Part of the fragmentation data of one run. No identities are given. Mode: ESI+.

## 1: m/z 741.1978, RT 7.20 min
[
- 73.0123 79
- 147.0407 118
- 149.0204 328
- 150.0207 45
- 167.0326 292
- 168.0349 37
- 207.0133 50
- 221.0668 136
- 225.0259 208
- 226.0262 31
- 239.0787 274
- 240.0788 62
- 266.9845 40
- 281.0374 319
- 282.0391 96
- 283.0354 56
- 284.9967 95
- 299.0494 1000
- 300.0498 315
- 301.0478 174
- 302.0458 31
- 326.9554 59
- 341.0073 155
- 342.0067 48
- 344.9665 188
- 345.9673 57
- 355.0614 167
- 356.0610 63
- 359.0191 500
- 360.0203 168
- 361.0184 91
- 415.0308 237
- 416.0303 98
- 417.0297 64
- 429.0829 85
- 430.0828 35
]

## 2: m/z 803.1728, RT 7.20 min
[
- 136.9746 67
- 210.9999 48
- 285.0250 160
- 286.0249 33
- 287.0225 16
- 299.0500 24
- 355.0582 19
- 359.0475 534
- 360.0485 162
- 361.0461 81
- 362.0453 16
- 433.0675 23
- 467.0975 723
- 468.0979 313
- 469.0957 221
- 470.0945 54
- 471.0934 11
- 541.1180 1000
- 542.1191 514
- 543.1176 356
- 544.1170 130
- 545.1175 45
- 615.1404 66
- 616.1383 49
- 617.1354 31
- 618.1379 10
- 689.1490 10
- 800.1789 13
- 801.1721 10
- 803.1762 16
]

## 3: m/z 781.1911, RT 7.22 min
[
- 73.0121 11
- 149.0199 10
- 167.0333 9
- 223.0462 31
- 224.0462 11
- 225.0294 14
- 226.0264 6
- 266.9837 9
- 281.0377 18
- 282.0381 9
- 283.0356 8
- 284.9962 26
- 285.9969 12
- 286.9944 15
- 297.0694 6
- 299.0496 40
- 300.0502 23
- 301.0479 24
- 341.0082 11
- 342.0091 9
- 343.0061 11
- 355.0605 65
- 356.0614 53
- 357.0585 60
- 358.0578 16
- 359.0199 29
- 360.0202 21
- 361.0171 25
- 362.0170 7
- 371.0917 14
- 372.0934 13
- 373.0896 14
- 429.0818 10
- 430.0818 10
- 431.0800 14
- 781.1908 1000
]

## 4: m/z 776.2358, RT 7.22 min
[
- 73.0123 50
- 147.0410 32
- 149.0203 87
- 167.0330 69
- 223.0459 286
- 224.0473 73
- 225.0261 131
- 239.0791 36
- 266.9840 81
- 281.0378 161
- 282.0386 43
- 284.9965 250
- 285.9961 57
- 286.9943 38
- 297.0695 83
- 299.0493 431
- 300.0506 110
- 301.0465 67
- 341.0073 126
- 342.0080 41
- 343.0047 31
- 355.0605 1000
- 356.0612 356
- 357.0587 194
- 358.0586 41
- 359.0194 359
- 360.0197 121
- 361.0176 74
- 371.0920 271
- 372.0929 102
- 373.0835 63
- 415.0295 47
- 429.0819 209
- 430.0839 99
- 431.0813 55
- 445.1146 58
]

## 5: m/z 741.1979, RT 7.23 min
[
- 73.0121 76
- 147.0408 141
- 149.0198 293
- 150.0212 41
- 167.0328 326
- 168.0341 41
- 207.0141 47
- 221.0665 117
- 225.0253 227
- 226.0261 59
- 239.0786 305
- 240.0798 65
- 281.0371 350
- 282.0387 95
- 283.0324 54
- 284.9959 110
- 299.0492 1000
- 300.0497 277
- 301.0472 172
- 326.9560 41
- 341.0083 159
- 342.0078 50
- 343.0021 40
- 344.9664 151
- 345.9672 56
- 346.9621 41
- 355.0603 183
- 356.0605 70
- 357.0579 49
- 359.0190 513
- 360.0198 178
- 361.0172 109
- 415.0301 225
- 416.0310 102
- 417.0279 57
- 429.0821 92
]

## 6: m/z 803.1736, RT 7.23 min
[
- 136.9751 59
- 167.0347 10
- 211.0011 43
- 239.0781 12
- 285.0242 149
- 286.0244 43
- 287.0222 29
- 299.0473 15
- 355.0614 19
- 359.0478 586
- 360.0489 151
- 361.0461 101
- 362.0486 12
- 433.0703 30
- 434.0699 13
- 467.0973 747
- 468.0979 307
- 469.0947 203
- 470.0967 58
- 471.0914 11
- 541.1185 1000
- 542.1194 533
- 543.1183 332
- 544.1174 120
- 545.1149 34
- 615.1379 66
- 616.1388 50
- 617.1375 35
- 800.1699 12
- 803.1786 22
]

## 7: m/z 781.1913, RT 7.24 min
[
- 73.0121 11
- 149.0205 11
- 167.0328 10
- 223.0460 30
- 224.0467 12
- 225.0272 16
- 226.0267 7
- 266.9844 10
- 268.9810 6
- 281.0381 18
- 282.0376 11
- 283.0357 10
- 284.9966 30
- 285.9975 14
- 286.9942 15
- 299.0499 46
- 300.0503 24
- 301.0471 23
- 341.0081 13
- 342.0096 10
- 343.0058 11
- 355.0605 73
- 356.0614 52
- 357.0589 63
- 358.0586 18
- 359.0198 28
- 360.0200 21
- 361.0180 24
- 362.0189 7
- 371.0922 14
- 372.0931 13
- 373.0899 15
- 429.0821 10
- 430.0824 11
- 431.0795 17
- 781.1912 1000
]

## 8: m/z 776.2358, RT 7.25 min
[
- 73.0122 57
- 147.0409 33
- 149.0203 83
- 167.0331 72
- 223.0461 285
- 224.0470 68
- 225.0261 123
- 239.0778 31
- 266.9847 91
- 281.0376 161
- 282.0380 42
- 284.9965 240
- 285.9976 62
- 286.9944 38
- 297.0697 83
- 299.0492 456
- 300.0500 132
- 301.0476 68
- 341.0079 142
- 342.0076 45
- 343.0043 32
- 355.0605 1000
- 356.0614 362
- 357.0589 213
- 358.0588 47
- 359.0195 376
- 360.0202 124
- 361.0176 78
- 371.0924 257
- 372.0930 103
- 373.0853 66
- 415.0298 52
- 429.0820 200
- 430.0830 94
- 431.0809 56
- 445.1141 60
]

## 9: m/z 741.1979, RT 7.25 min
[
- 73.0121 76
- 147.0408 144
- 149.0206 340
- 150.0216 44
- 167.0327 301
- 168.0337 47
- 207.0134 55
- 221.0665 131
- 225.0256 223
- 226.0250 52
- 239.0788 255
- 240.0795 69
- 266.9851 42
- 281.0369 317
- 282.0383 96
- 283.0332 47
- 284.9969 94
- 299.0491 1000
- 300.0500 280
- 301.0472 154
- 326.9563 48
- 341.0071 182
- 342.0094 54
- 342.9997 39
- 344.9660 180
- 345.9670 51
- 355.0607 181
- 356.0603 63
- 357.0586 38
- 359.0193 498
- 360.0200 165
- 361.0174 109
- 415.0302 244
- 416.0302 100
- 417.0281 61
- 429.0823 93
]

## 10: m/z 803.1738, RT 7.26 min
[
- 136.9741 77
- 211.0003 48
- 285.0244 170
- 286.0255 37
- 287.0229 20
- 299.0501 24
- 355.0604 16
- 359.0473 619
- 360.0475 172
- 361.0466 93
- 362.0446 15
- 393.0740 17
- 433.0719 35
- 434.0698 13
- 467.0971 726
- 468.0980 339
- 469.0952 198
- 470.0969 67
- 471.0940 14
- 541.1187 1000
- 542.1190 564
- 543.1169 360
- 544.1165 124
- 545.1140 38
- 615.1391 79
- 616.1392 42
- 617.1385 28
- 618.1390 18
- 800.1691 13
- 803.1696 19
]

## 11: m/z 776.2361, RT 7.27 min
[
- 73.0122 53
- 149.0204 74
- 167.0328 78
- 223.0459 292
- 224.0463 58
- 225.0255 126
- 239.0784 30
- 266.9846 86
- 281.0377 159
- 282.0381 47
- 284.9963 251
- 285.9966 65
- 286.9951 38
- 297.0695 84
- 299.0495 440
- 300.0499 121
- 301.0481 68
- 341.0075 144
- 342.0083 46
- 343.0047 32
- 355.0604 1000
- 356.0612 348
- 357.0587 212
- 358.0600 39
- 359.0193 380
- 360.0198 117
- 361.0175 78
- 371.0923 261
- 372.0935 105
- 373.0832 61
- 415.0293 53
- 429.0821 206
- 430.0829 91
- 431.0811 55
- 445.1147 57
- 446.1151 29
]

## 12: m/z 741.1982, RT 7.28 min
[
- 73.0124 96
- 91.0259 43
- 147.0407 149
- 149.0204 361
- 150.0216 57
- 167.0330 344
- 168.0336 45
- 207.0137 51
- 221.0667 120
- 225.0251 249
- 226.0247 42
- 239.0785 297
- 240.0800 62
- 266.9845 46
- 281.0376 332
- 282.0375 111
- 283.0341 50
- 284.9957 111
- 299.0491 1000
- 300.0500 287
- 301.0466 143
- 326.9557 62
- 341.0083 164
- 342.0076 46
- 344.9660 183
- 345.9675 49
- 346.9638 40
- 355.0605 166
- 356.0598 78
- 359.0190 547
- 360.0190 187
- 361.0163 108
- 415.0297 231
- 416.0305 91
- 417.0271 65
- 429.0810 72
]

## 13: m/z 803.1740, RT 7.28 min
[
- 136.9749 58
- 211.0010 53
- 212.0023 11
- 285.0250 173
- 286.0250 32
- 287.0222 22
- 299.0506 16
- 355.0608 17
- 359.0474 568
- 360.0477 167
- 361.0461 80
- 362.0451 16
- 393.0735 15
- 433.0721 25
- 434.0707 14
- 467.0973 743
- 468.0973 319
- 469.0958 220
- 470.0955 60
- 471.0953 12
- 541.1184 1000
- 542.1198 525
- 543.1165 362
- 544.1177 113
- 545.1151 49
- 615.1371 73
- 616.1381 50
- 617.1365 33
- 803.1711 27
]

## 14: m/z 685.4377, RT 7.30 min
[
- 685.4367 1000
]

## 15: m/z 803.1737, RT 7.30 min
[
- 136.9738 82
- 167.0328 10
- 211.0018 52
- 281.0383 14
- 285.0238 167
- 286.0237 45
- 287.0246 25
- 299.0533 15
- 355.0555 18
- 359.0470 477
- 360.0492 138
- 361.0476 83
- 362.0451 17
- 393.0738 11
- 433.0714 30
- 434.0674 16
- 435.0753 10
- 467.0967 738
- 468.0970 344
- 469.0939 200
- 470.0963 54
- 471.1020 17
- 541.1185 1000
- 542.1195 484
- 543.1179 326
- 544.1176 114
- 545.1172 45
- 615.1415 85
- 616.1425 52
- 617.1330 25
- 618.1369 12
- 689.1638 11
- 690.1605 11
- 800.1561 19
- 803.1713 25
]

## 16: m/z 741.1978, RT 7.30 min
[
- 73.0121 115
- 147.0400 172
- 149.0202 353
- 150.0225 64
- 167.0326 391
- 168.0327 49
- 207.0115 50
- 221.0668 94
- 225.0249 228
- 226.0243 66
- 239.0786 307
- 240.0807 91
- 266.9836 47
- 281.0359 261
- 282.0393 78
- 283.0335 58
- 284.9969 112
- 299.0480 1000
- 300.0485 232
- 301.0458 155
- 326.9528 50
- 341.0096 208
- 342.0082 47
- 343.0039 47
- 344.9640 187
- 345.9680 58
- 346.9646 48
- 355.0606 208
- 356.0572 71
- 359.0185 522
- 360.0185 148
- 361.0204 112
- 415.0298 192
- 416.0294 93
- 417.0292 54
- 429.0793 53
]

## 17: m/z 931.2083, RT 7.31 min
[
- 167.0318 8
- 223.0448 10
- 225.0486 5
- 281.0404 6
- 284.9954 5
- 297.0674 7
- 299.0483 18
- 300.0487 9
- 301.0446 5
- 355.0608 25
- 356.0591 10
- 357.0564 13
- 359.0218 13
- 360.0190 6
- 429.0836 11
- 430.0730 6
- 467.1023 6
- 781.1891 35
- 782.1967 18
- 783.1880 20
- 784.1870 6
- 929.2314 14
- 931.2108 1000
]

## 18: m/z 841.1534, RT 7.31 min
[
- 200.9292 19
- 224.0616 10
- 357.0577 13
- 419.9915 12
- 420.9892 17
- 781.1913 208
- 782.1888 169
- 783.1905 84
- 784.1882 50
- 785.1818 25
- 837.5856 10
- 841.1579 1000
]

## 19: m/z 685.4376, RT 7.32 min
[
- 685.4369 1000
]

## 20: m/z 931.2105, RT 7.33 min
[
- 223.0460 12
- 225.0377 6
- 226.9372 6
- 284.9977 10
- 299.0506 13
- 355.0606 22
- 356.0626 23
- 357.0593 13
- 358.0606 6
- 359.0193 6
- 429.0852 10
- 430.0858 9
- 781.1980 6
- 929.2332 17
- 931.2096 1000
]

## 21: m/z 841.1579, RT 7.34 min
[
- 176.9912 19
- 223.0504 14
- 299.0476 15
- 355.0585 24
- 356.0576 17
- 357.0563 21
- 415.0273 15
- 418.9842 19
- 781.1877 87
- 782.2015 48
- 783.1905 60
- 784.1862 26
- 837.4426 17
- 839.2361 19
- 841.1587 1000
]

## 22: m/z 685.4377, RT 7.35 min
[
- 685.4365 1000
]

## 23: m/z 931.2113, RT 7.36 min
[
- 223.0464 11
- 226.9332 8
- 284.9936 6
- 299.0468 12
- 355.0623 13
- 356.0594 15
- 357.0595 14
- 359.0203 11
- 360.0222 6
- 371.0921 7
- 429.0809 8
- 431.0774 10
- 929.2422 20
- 931.2121 1000
]

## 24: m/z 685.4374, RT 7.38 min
[
- 685.4367 1000
- 685.5292 9
]

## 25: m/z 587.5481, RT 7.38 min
[
- 184.8676 8
- 209.0597 5
- 519.2552 18
- 520.2592 11
- 558.0092 8
- 585.4816 9
- 587.5465 1000
]

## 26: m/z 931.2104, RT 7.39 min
[
- 223.0448 10
- 355.0586 21
- 356.0631 11
- 357.0601 17
- 358.0540 7
- 359.0257 7
- 371.0923 9
- 429.0806 15
- 430.0841 12
- 781.1915 7
- 929.2422 44
- 931.2087 1000
]

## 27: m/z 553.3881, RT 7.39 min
[
- 176.9916 16
- 184.8696 29
- 209.0560 15
- 235.1102 15
- 251.1144 21
- 293.1653 15
- 298.3302 51
- 313.1696 320
- 314.1719 108
- 315.1675 31
- 367.1714 15
- 550.3544 15
- 550.6263 1000
- 551.2939 26
- 551.3591 26
- 551.6320 440
- 553.3857 117
]

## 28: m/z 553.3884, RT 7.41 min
[
- 123.0148 16
- 163.0499 17
- 184.8700 19
- 209.0621 20
- 263.1882 20
- 295.1406 18
- 298.3336 71
- 313.1685 392
- 314.1722 99
- 315.1673 33
- 550.6265 1000
- 551.2451 15
- 551.2931 19
- 551.3536 43
- 551.6270 583
- 553.3890 158
]

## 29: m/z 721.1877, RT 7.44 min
[
- 158.9397 15
- 223.0476 19
- 225.0392 20
- 227.0278 23
- 237.0631 107
- 238.0636 69
- 239.0614 64
- 281.0366 19
- 284.9952 30
- 285.9944 22
- 286.9912 17
- 299.0516 56
- 300.0524 31
- 301.0477 42
- 355.0569 75
- 356.0598 76
- 357.0606 93
- 358.0547 25
- 359.0182 40
- 361.0170 57
- 372.0922 20
- 373.0901 25
- 429.0824 33
- 430.0883 24
- 431.0810 27
- 459.1983 17
- 495.2633 26
- 496.2708 14
- 551.3301 35
- 587.5451 32
- 607.4097 14
- 685.4382 547
- 686.4346 30
- 719.3727 17
- 719.5440 16
- 721.1854 1000
]

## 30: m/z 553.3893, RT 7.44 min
[
- 90.9440 17
- 146.9796 16
- 184.8705 24
- 195.0765 16
- 237.0922 24
- 251.0697 15
- 263.1813 21
- 284.7930 17
- 296.3154 21
- 298.3337 35
- 299.3337 15
- 313.1666 159
- 314.1703 59
- 550.6262 1000
- 551.2740 17
- 551.3538 47
- 551.6285 512
]

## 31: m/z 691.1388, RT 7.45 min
[
- 158.9403 10
- 209.0116 7
- 223.0453 20
- 224.0473 10
- 225.0313 8
- 226.0303 9
- 283.0348 9
- 298.0740 7
- 299.0488 22
- 300.0513 17
- 301.0466 10
- 311.2810 31
- 355.0585 22
- 356.0586 29
- 357.0619 24
- 358.0619 10
- 430.0795 7
- 431.0849 11
- 687.4465 75
- 688.4476 56
- 689.4457 14
- 689.5052 17
- 691.1388 1000
]

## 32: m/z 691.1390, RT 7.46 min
[
- 207.0115 7
- 223.0450 18
- 224.0474 11
- 225.0253 13
- 226.0268 16
- 226.9377 8
- 227.0297 8
- 239.1093 7
- 281.0381 7
- 283.0344 9
- 284.9950 17
- 286.0036 9
- 299.0492 21
- 300.0490 19
- 301.0483 21
- 302.0572 7
- 311.2855 22
- 355.0588 21
- 356.0593 22
- 357.0582 27
- 358.0642 10
- 359.0172 7
- 360.0170 7
- 371.0928 9
- 373.0892 6
- 403.1772 9
- 430.0793 14
- 630.5411 7
- 687.4413 45
- 687.5490 8
- 688.4447 39
- 689.3753 7
- 689.4188 10
- 689.4508 11
- 689.5721 11
- 691.1396 1000
]

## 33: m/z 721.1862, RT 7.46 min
[
- 167.0350 11
- 194.9798 11
- 223.0439 19
- 224.0501 14
- 225.0282 17
- 237.0622 123
- 238.0644 33
- 239.0607 37
- 266.9872 18
- 281.0375 18
- 282.0385 11
- 284.9960 15
- 286.9956 22
- 299.0500 43
- 300.0481 23
- 301.0474 26
- 341.0200 16
- 342.0062 11
- 343.0075 32
- 355.0627 75
- 356.0615 59
- 357.0580 83
- 358.0572 22
- 359.0178 64
- 360.0198 38
- 361.0186 67
- 371.0910 15
- 373.0868 24
- 429.0851 11
- 430.0815 18
- 431.0814 43
- 459.1971 12
- 495.2628 11
- 685.4382 199
- 686.4393 12
- 721.1856 1000
]

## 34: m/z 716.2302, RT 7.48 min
[
- 73.0132 112
- 149.0201 82
- 163.0371 47
- 167.0328 119
- 207.0154 43
- 223.0463 281
- 225.0257 198
- 237.0625 998
- 238.0655 191
- 239.0672 107
- 266.9873 72
- 281.0368 139
- 284.9962 390
- 285.9962 65
- 286.9935 46
- 297.0688 66
- 299.0502 513
- 300.0515 132
- 301.0480 90
- 311.0891 51
- 341.0084 160
- 342.0097 79
- 343.0032 46
- 355.0599 1000
- 356.0599 386
- 357.0587 250
- 358.0586 45
- 359.0208 676
- 360.0212 148
- 361.0161 125
- 371.0916 165
- 372.0924 119
- 373.0843 84
- 429.0814 346
- 430.0812 146
- 431.0855 72
]

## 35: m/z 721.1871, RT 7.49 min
[
- 73.0118 14
- 149.0230 18
- 167.0323 41
- 223.0459 26
- 225.0277 29
- 237.0626 128
- 238.0626 52
- 239.0614 60
- 240.0642 14
- 281.0378 15
- 284.9969 32
- 285.9968 20
- 286.9964 26
- 287.9920 13
- 299.0499 59
- 300.0522 35
- 301.0469 44
- 341.0085 15
- 343.0042 25
- 355.0618 80
- 356.0622 70
- 357.0593 86
- 358.0594 29
- 359.0204 45
- 360.0223 32
- 361.0170 58
- 371.0906 26
- 372.0933 15
- 373.0925 20
- 429.0817 16
- 430.0853 15
- 431.0828 43
- 432.0741 19
- 685.4373 117
- 686.4362 20
- 721.1865 1000
]

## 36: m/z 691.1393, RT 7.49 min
[
- 193.0647 7
- 223.0446 27
- 224.0484 10
- 225.0262 19
- 283.0394 8
- 285.9950 9
- 286.9894 16
- 299.0501 23
- 300.0479 15
- 301.0479 14
- 309.2626 7
- 311.2814 17
- 343.0164 7
- 355.0605 20
- 356.0560 14
- 357.0595 36
- 358.0611 9
- 359.0673 8
- 361.0104 6
- 371.0920 8
- 409.2074 7
- 429.0820 7
- 431.0765 6
- 519.2505 6
- 627.5252 7
- 661.4154 7
- 687.4398 32
- 687.5840 9
- 688.4434 42
- 688.6118 8
- 689.4406 12
- 689.5009 12
- 689.5515 11
- 689.6146 7
- 691.1390 1000
]

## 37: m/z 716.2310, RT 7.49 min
[
- 73.0125 79
- 149.0199 86
- 167.0326 88
- 223.0458 214
- 224.0464 56
- 225.0263 182
- 237.0627 922
- 238.0639 246
- 239.0662 78
- 266.9834 77
- 281.0398 156
- 282.0379 38
- 284.9974 342
- 285.9968 104
- 286.9932 41
- 297.0719 69
- 299.0489 518
- 300.0482 107
- 301.0474 83
- 341.0078 142
- 342.0059 79
- 343.0033 40
- 355.0605 1000
- 356.0614 448
- 357.0592 181
- 358.0569 73
- 359.0192 556
- 360.0184 184
- 361.0164 177
- 371.0914 182
- 372.0930 125
- 373.0768 53
- 429.0816 290
- 430.0824 107
- 431.0797 51
- 445.1136 64
]

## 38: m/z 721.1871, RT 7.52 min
[
- 223.0438 19
- 224.0471 15
- 225.0402 30
- 237.0632 141
- 238.0640 60
- 239.0595 67
- 240.0651 22
- 268.9776 14
- 283.0366 18
- 284.9952 40
- 285.9976 29
- 286.9947 50
- 299.0493 54
- 300.0494 37
- 301.0465 49
- 341.0041 18
- 342.0036 17
- 343.0074 24
- 355.0605 130
- 356.0617 115
- 357.0587 158
- 358.0577 42
- 359.0199 77
- 360.0200 39
- 361.0172 87
- 362.0175 23
- 372.0900 30
- 373.0853 36
- 429.0877 18
- 431.0808 53
- 432.0829 19
- 551.3301 19
- 685.4363 164
- 686.4395 16
- 719.5356 19
- 721.1868 1000
]

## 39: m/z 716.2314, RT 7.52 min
[
- 73.0126 68
- 147.0400 41
- 149.0205 124
- 167.0329 72
- 223.0456 204
- 224.0450 44
- 225.0253 130
- 237.0628 999
- 238.0650 191
- 239.0631 105
- 266.9844 46
- 268.9685 35
- 281.0382 69
- 284.9978 335
- 285.9977 107
- 297.0692 69
- 299.0491 498
- 300.0507 102
- 301.0445 82
- 341.0072 175
- 342.0078 58
- 355.0608 1000
- 356.0615 382
- 357.0591 263
- 358.0611 45
- 359.0198 694
- 360.0191 148
- 361.0165 99
- 371.0923 175
- 372.0928 54
- 373.0805 88
- 374.0751 36
- 429.0811 237
- 430.0822 98
- 431.0782 73
- 445.1107 40
]

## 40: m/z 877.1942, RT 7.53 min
[
- 136.9749 34
- 211.0008 25
- 285.0241 45
- 359.0480 313
- 360.0472 73
- 361.0447 40
- 362.0468 11
- 433.0694 319
- 434.0696 86
- 435.0667 67
- 436.0669 20
- 467.0972 356
- 468.0973 145
- 469.0965 106
- 470.0942 28
- 541.1187 1000
- 542.1195 478
- 543.1172 317
- 544.1149 108
- 545.1127 36
- 615.1378 97
- 616.1419 67
- 617.1373 48
- 618.1407 10
- 689.1675 10
- 874.1853 14
]

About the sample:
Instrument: impact HD
This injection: run type: pooled QC
Dataset: Human Skin Microbiome Isolates
